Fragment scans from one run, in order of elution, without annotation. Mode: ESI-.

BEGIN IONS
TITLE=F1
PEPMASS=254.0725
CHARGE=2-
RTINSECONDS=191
79.9564 23
96.9591 527
254.0728 999
411.1850 33
END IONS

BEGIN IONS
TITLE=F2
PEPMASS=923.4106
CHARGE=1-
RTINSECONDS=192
59.0127 480
71.0128 305
73.0284 227
83.0127 70
85.0284 80
87.0078 39
89.0234 230
95.0123 35
97.0285 125
101.0234 387
113.0234 126
115.0387 32
119.0341 114
143.0341 122
161.0450 514
179.0556 362
221.0667 400
263.0772 76
341.1074 34
383.1201 449
713.2889 999
923.4167 81
END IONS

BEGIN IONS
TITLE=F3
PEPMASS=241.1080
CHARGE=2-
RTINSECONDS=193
57.0333 65
59.0128 212
79.9558 30
85.0648 185
96.9591 251
97.0646 64
97.9997 153
99.0077 171
99.0805 999
111.0075 71
115.0752 71
135.1166 68
153.1279 893
179.1066 129
197.1177 716
209.1182 111
223.0968 34
END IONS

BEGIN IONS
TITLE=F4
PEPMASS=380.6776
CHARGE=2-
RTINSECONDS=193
59.0128 525
71.0128 360
73.0285 271
83.0124 58
85.0284 123
89.0234 338
97.0287 127
97.9999 823
99.0024 85
101.0234 418
102.0260 54
113.0235 284
119.0341 158
143.0343 130
161.0449 465
162.0488 97
165.1277 84
179.0556 405
180.0588 96
209.1183 999
210.1216 478
215.0924 193
215.5942 209
221.0667 216
227.1288 54
389.1800 105
390.1831 78
552.2344 61
END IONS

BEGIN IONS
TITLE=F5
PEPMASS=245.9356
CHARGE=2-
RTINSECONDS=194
57.9745 42
79.9563 71
96.9591 999
98.9549 302
98.9632 56
134.0061 126
165.9785 954
245.9368 40
END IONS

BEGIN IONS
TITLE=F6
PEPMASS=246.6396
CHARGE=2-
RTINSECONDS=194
79.9562 107
96.0083 88
96.9592 999
98.9542 389
98.9625 92
114.0551 535
130.0857 47
135.0087 36
165.9779 40
166.9816 352
208.1339 123
226.1452 240
227.1394 55
246.6384 623
END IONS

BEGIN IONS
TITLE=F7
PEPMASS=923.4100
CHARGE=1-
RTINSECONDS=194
59.0127 526
71.0128 377
73.0285 277
83.0127 85
85.0283 69
87.0076 39
89.0234 258
97.0286 146
97.9998 35
101.0234 412
113.0234 112
115.0387 35
119.0340 130
125.0232 34
131.0335 41
143.0343 132
161.0449 594
179.0558 444
221.0667 473
263.0782 76
341.1083 33
383.1201 515
713.2888 999
923.4116 100
END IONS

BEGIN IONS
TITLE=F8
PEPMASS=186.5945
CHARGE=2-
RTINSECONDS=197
63.9611 35
72.0078 34
79.9563 156
96.0076 36
97.0159 208
98.0235 40
147.0445 829
162.0555 40
164.0712 999
186.5952 225
208.1332 196
218.0809 77
226.1442 111
END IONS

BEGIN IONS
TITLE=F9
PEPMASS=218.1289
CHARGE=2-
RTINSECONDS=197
98.0001 87
114.0551 999
123.0313 35
140.0707 31
209.1176 102
218.1290 818
227.1402 511
234.2227 118
252.1610 236
260.2029 93
278.1400 33
278.2128 127
281.1512 46
294.2082 119
296.2235 69
349.2159 67
END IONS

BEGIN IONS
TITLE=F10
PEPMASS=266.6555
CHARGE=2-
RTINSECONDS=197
97.9998 38
112.0396 37
114.0551 297
208.1344 46
209.1318 85
211.1081 35
212.1293 42
226.1445 13
244.6613 13
266.6560 999
279.1350 17
294.2075 99
324.1927 14
460.2816 25
END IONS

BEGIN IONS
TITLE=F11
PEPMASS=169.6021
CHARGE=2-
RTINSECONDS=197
128.0712 68
130.0865 999
131.0896 47
169.6022 129
184.0981 72
208.1697 54
252.1609 138
266.1757 54
280.1906 58
END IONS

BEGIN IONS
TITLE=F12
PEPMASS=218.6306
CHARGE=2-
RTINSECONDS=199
96.9591 30
97.9996 92
114.0552 999
115.0586 266
209.1182 66
210.1214 33
218.6307 885
227.1397 263
228.1436 230
235.2256 69
252.1607 116
253.1636 147
261.2056 71
278.2131 71
279.2158 103
295.2124 121
297.2260 38
350.2172 71
END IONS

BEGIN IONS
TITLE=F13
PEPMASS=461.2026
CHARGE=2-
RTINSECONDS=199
59.0127 208
71.0128 152
73.0285 157
83.0128 36
85.0286 62
89.0234 88
97.0285 96
97.9999 596
101.0235 232
113.0235 152
119.0338 52
143.0341 70
161.0450 386
165.1281 60
179.0557 158
209.1182 999
221.0669 127
296.1193 121
341.1090 73
383.1210 123
551.2360 93
713.2904 99
END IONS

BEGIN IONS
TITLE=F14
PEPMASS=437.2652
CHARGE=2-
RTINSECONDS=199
59.0127 23
71.0128 24
73.0284 30
96.9591 20
97.0284 18
97.9999 22
101.0234 40
114.0551 279
140.0708 22
161.0450 63
208.1342 25
209.1156 42
227.1402 592
234.2226 93
260.2024 98
278.2130 361
322.2029 110
391.2860 42
419.2562 21
437.2657 999
END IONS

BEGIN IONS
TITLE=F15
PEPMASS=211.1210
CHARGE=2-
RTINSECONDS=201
86.0602 276
98.0001 91
114.0551 468
116.0707 66
165.1276 43
169.1337 38
209.1184 98
211.1209 965
213.1243 999
214.1266 46
246.1863 33
252.1602 40
264.1971 54
267.1349 58
279.1349 42
280.1924 176
282.2073 52
307.1662 45
363.2303 68
END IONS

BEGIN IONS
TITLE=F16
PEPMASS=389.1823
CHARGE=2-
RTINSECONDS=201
59.0128 999
71.0128 537
89.0234 879
97.9998 147
101.0236 377
113.0235 281
119.0341 418
143.0345 151
161.0450 166
179.0557 790
209.1190 159
END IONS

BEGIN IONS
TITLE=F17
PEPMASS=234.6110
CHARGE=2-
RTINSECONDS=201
79.9563 25
96.9591 310
98.9549 17
114.0550 10
234.6115 999
372.2630 46
END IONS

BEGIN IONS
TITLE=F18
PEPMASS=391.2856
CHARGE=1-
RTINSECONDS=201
391.2861 999
END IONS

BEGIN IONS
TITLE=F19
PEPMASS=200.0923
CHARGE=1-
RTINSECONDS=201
93.0336 61
94.0369 54
128.1072 61
130.0865 64
156.1024 999
END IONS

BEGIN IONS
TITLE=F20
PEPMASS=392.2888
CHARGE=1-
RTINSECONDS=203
392.2897 999
END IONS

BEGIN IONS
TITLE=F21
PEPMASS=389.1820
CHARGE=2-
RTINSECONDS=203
59.0127 951
71.0128 607
89.0234 947
97.9998 192
101.0234 378
113.0234 334
119.0340 443
131.0339 73
143.0341 168
161.0451 181
179.0556 999
209.1183 176
326.1974 68
END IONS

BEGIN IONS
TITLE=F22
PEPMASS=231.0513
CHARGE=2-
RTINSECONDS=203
79.9563 270
80.9641 136
96.9591 423
231.0515 999
365.1430 40
367.1226 63
381.1382 43
382.1451 21
END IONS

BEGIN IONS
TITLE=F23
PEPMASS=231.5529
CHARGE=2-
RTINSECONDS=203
79.9563 310
80.9641 156
81.9522 17
96.9591 483
97.9583 15
98.9550 26
231.5531 999
366.1469 39
368.1256 64
382.1417 41
383.1482 19
END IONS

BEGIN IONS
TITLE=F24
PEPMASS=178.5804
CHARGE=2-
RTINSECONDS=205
96.0080 230
148.0428 41
181.0377 999
182.0431 94
208.1710 75
292.1562 113
END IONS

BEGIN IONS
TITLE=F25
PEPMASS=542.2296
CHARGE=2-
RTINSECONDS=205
59.0129 215
71.0128 198
73.0284 237
83.0129 88
85.0285 107
89.0233 82
95.0127 62
97.0285 136
97.9999 450
101.0234 320
113.0235 197
143.0343 139
161.0450 669
165.1277 64
179.0557 170
209.1182 999
221.0665 94
227.1285 43
341.1096 84
356.1410 56
377.1457 284
383.1204 144
398.1502 60
407.1567 53
437.1669 231
503.1614 43
545.1734 73
713.2853 119
END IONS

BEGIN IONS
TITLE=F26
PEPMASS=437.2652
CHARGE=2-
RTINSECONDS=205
59.0127 63
71.0128 52
73.0285 77
85.0284 27
96.9591 27
97.0285 47
97.9998 50
101.0235 91
113.0236 40
114.0551 568
127.0504 342
140.0708 24
161.0449 145
179.0561 38
208.1336 29
209.1168 81
221.0668 29
227.1403 486
234.2228 109
260.2025 98
278.1874 50
278.2141 382
322.2056 113
341.1101 35
383.1203 26
391.2865 87
393.2489 36
437.2660 999
END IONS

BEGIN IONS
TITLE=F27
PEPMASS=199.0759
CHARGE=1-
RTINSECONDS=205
79.9563 88
93.0336 872
199.0761 999
END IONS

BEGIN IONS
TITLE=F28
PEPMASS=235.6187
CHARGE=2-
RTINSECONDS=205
79.9563 16
95.9512 9
96.9591 171
98.9551 20
235.6191 999
329.1428 6
330.1465 11
374.2784 9
END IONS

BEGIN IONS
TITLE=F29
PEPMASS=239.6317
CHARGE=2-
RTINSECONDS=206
96.0079 31
96.9592 39
97.9997 29
114.0551 119
116.0708 71
153.0662 35
165.1281 10
169.1346 40
175.5717 49
183.5686 10
208.1347 31
209.1182 37
211.1094 11
213.1244 129
225.1246 23
226.1453 38
230.6276 48
239.6323 999
253.1206 11
270.1465 82
300.3790 31
350.1360 209
350.1722 13
351.1435 25
364.1887 23
378.2043 33
420.2533 25
461.2554 10
END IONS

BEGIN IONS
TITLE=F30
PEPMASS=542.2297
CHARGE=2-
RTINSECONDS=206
59.0128 239
71.0128 216
73.0285 232
83.0129 58
85.0285 103
89.0235 70
97.0285 164
97.9999 504
101.0234 342
113.0235 222
143.0343 119
161.0450 638
165.1280 67
179.0557 157
209.1182 999
221.0666 119
272.0832 48
341.1097 80
356.1404 45
377.1461 258
383.1204 130
398.1513 57
407.1570 57
437.1673 180
503.1617 51
542.2270 85
545.1733 84
713.2891 119
END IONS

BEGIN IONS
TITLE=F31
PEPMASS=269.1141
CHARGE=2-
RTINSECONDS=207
86.0600 9
96.0440 12
96.9589 14
110.0598 15
112.0391 29
113.0597 14
114.0553 45
116.0707 19
126.0552 12
138.0548 16
142.0502 23
154.0503 42
163.1234 5
164.1071 10
169.1343 72
181.1343 92
197.1294 17
207.1139 148
213.1244 21
225.1245 126
241.1194 22
260.1707 15
269.1148 999
END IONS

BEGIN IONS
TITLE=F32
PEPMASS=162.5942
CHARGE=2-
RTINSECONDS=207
114.0546 64
116.0708 999
162.5940 88
170.0819 72
222.1855 45
266.1762 95
END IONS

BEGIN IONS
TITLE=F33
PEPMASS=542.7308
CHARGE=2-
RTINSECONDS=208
59.0127 275
71.0128 238
73.0285 301
83.0126 75
85.0285 134
89.0230 82
97.0285 171
97.9999 566
101.0234 306
113.0235 241
115.0394 47
143.0343 132
161.0451 659
162.0479 91
165.1275 69
179.0560 175
209.1182 999
210.1215 309
221.0664 97
377.1458 139
377.6475 206
383.1177 122
398.6516 68
407.6552 58
437.1669 62
437.6675 157
542.7341 120
714.2928 121
END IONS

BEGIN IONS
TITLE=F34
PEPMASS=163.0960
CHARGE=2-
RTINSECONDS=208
58.9333 38
58.9368 40
70.4818 42
70.6926 36
83.8250 45
83.8508 44
83.9528 42
83.9594 43
87.6916 35
87.8239 41
91.0539 55
107.8786 40
116.0709 999
117.0740 335
130.6650 36
149.4487 39
179.2064 35
179.4773 37
183.7348 50
220.3963 46
267.1772 66
269.0380 37
307.9189 41
END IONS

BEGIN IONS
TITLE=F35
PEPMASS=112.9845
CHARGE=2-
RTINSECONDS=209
68.9947 999
112.9847 56
END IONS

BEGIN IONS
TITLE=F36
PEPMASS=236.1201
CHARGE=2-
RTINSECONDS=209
79.9563 7
81.9520 8
95.9513 5
96.9591 75
98.9550 87
98.9629 15
236.1182 999
331.1420 9
END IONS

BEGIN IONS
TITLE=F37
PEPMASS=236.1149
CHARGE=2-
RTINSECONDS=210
79.9562 7
81.9520 7
96.9591 78
97.9473 5
98.9550 91
98.9630 16
236.1182 999
331.1423 13
END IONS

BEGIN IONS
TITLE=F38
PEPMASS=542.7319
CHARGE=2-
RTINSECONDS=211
59.0128 251
71.0127 239
73.0285 260
83.0122 64
85.0284 104
89.0233 92
97.0286 170
98.0000 632
101.0234 371
113.0235 227
119.0336 52
143.0344 140
161.0450 679
162.0484 118
165.1273 60
179.0558 164
209.1183 999
210.1217 320
221.0662 113
341.1083 72
356.6414 71
377.1449 100
377.6474 179
383.1201 114
437.6698 114
542.7330 134
545.1688 58
714.2914 98
END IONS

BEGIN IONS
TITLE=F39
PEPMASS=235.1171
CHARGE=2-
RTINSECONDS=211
79.9563 14
95.9513 9
96.9591 168
235.1176 999
329.1440 18
373.2769 8
END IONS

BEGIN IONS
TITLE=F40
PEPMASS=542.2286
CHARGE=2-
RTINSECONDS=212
59.0128 219
71.0128 169
73.0284 195
83.0129 67
85.0284 76
89.0234 70
97.0285 114
97.9999 495
101.0234 265
113.0234 174
143.0343 124
161.0450 536
165.1284 57
179.0557 167
209.1182 999
221.0671 104
227.1276 34
296.1195 62
341.1101 51
356.1405 57
377.1454 231
383.1201 106
437.1666 99
503.1613 46
542.2307 121
545.1711 68
665.2106 36
713.2882 120
END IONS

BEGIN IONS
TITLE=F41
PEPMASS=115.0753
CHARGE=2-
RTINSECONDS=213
68.9947 49
77.4055 5
80.8894 5
80.9381 6
84.6602 5
115.0755 999
132.9621 6
END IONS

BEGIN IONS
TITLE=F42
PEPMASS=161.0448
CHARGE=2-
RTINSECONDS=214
59.0128 186
69.0336 57
71.0128 539
73.0285 999
81.0332 38
83.0128 143
85.0285 75
87.0077 64
95.0124 35
97.0285 247
97.9994 33
101.0235 356
112.0396 39
113.0231 77
114.0552 781
125.0229 32
131.0335 31
168.0659 142
END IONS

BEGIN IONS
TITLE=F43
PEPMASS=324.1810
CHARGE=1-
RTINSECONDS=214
114.0552 999
END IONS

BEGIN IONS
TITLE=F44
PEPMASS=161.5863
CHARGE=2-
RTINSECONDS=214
97.9996 43
112.0392 54
114.0551 999
115.0580 39
168.0664 158
181.1224 33
183.1383 37
222.1133 48
264.1612 62
END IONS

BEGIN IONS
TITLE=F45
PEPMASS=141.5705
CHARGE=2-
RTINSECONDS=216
72.0081 167
74.0237 999
82.0284 30
84.0440 122
96.0075 127
99.0077 34
128.0345 369
180.1380 75
206.1169 34
END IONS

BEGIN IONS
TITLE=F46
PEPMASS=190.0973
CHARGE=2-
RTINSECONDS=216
66.0339 34
114.0552 999
171.0771 75
178.1598 120
190.0972 40
222.1495 30
END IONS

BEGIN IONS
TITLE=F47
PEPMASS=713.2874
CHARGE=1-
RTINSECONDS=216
59.0128 375
71.0128 293
73.0285 283
83.0128 88
85.0284 57
87.0077 38
89.0234 193
95.0127 31
97.0285 171
101.0234 443
113.0234 96
115.0391 42
119.0341 86
143.0343 116
161.0450 999
179.0557 368
221.0666 266
263.0775 66
281.0879 61
341.1095 514
383.1201 268
425.1308 87
443.1418 101
503.1628 331
713.2888 232
END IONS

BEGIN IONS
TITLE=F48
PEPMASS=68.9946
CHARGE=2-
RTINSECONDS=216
68.9947 999
END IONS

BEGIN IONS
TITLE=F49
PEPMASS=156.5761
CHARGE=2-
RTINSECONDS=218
72.0081 249
74.0235 209
76.9257 51
76.9526 44
80.3524 47
80.3574 56
84.0912 46
86.0238 47
86.3670 48
87.0079 439
97.0157 44
97.9999 464
104.0344 999
110.0234 170
123.0320 116
133.4233 50
154.0142 71
154.0500 205
165.1275 55
182.0819 54
183.8658 48
206.1176 50
208.1699 144
209.1187 654
221.1427 64
226.0712 49
227.1280 148
252.1605 216
END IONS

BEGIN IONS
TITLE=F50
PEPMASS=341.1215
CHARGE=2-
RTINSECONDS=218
59.0128 281
68.9947 527
70.0288 32
71.0128 302
73.0285 286
83.0129 69
87.0078 39
89.0234 204
96.0079 34
97.0286 251
101.0234 455
112.9847 999
113.0233 116
114.0188 170
115.0392 69
119.0341 102
125.0235 43
131.0452 125
143.0342 155
161.0450 691
168.0535 247
179.0559 241
183.1385 49
208.1351 62
221.0667 118
227.1289 659
279.1711 44
323.1620 353
END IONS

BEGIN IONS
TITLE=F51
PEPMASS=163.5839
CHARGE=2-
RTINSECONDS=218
72.0075 134
73.5832 36
74.0234 58
76.7920 32
77.7480 31
83.7446 31
86.3632 32
87.5695 37
89.1431 34
91.9975 32
92.0496 399
96.9417 33
98.0001 300
100.0021 51
101.0228 70
107.8862 37
110.0231 49
118.0503 216
120.0446 999
124.9227 39
133.1606 46
136.0396 255
147.0443 34
154.0129 50
180.5944 34
182.0819 43
183.5095 33
184.4903 40
END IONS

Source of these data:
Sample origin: Homo sapiens
MS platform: Thermo Q Exactive HF hybrid Orbitrap
Run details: time: infancy; clinical group: peanut allergic; material: feces; allergic infant: Allergic infant; chromatography: HILIC; SeQuant ZIC-pHILIC (150 x 2.1 mm,5um)
Dataset: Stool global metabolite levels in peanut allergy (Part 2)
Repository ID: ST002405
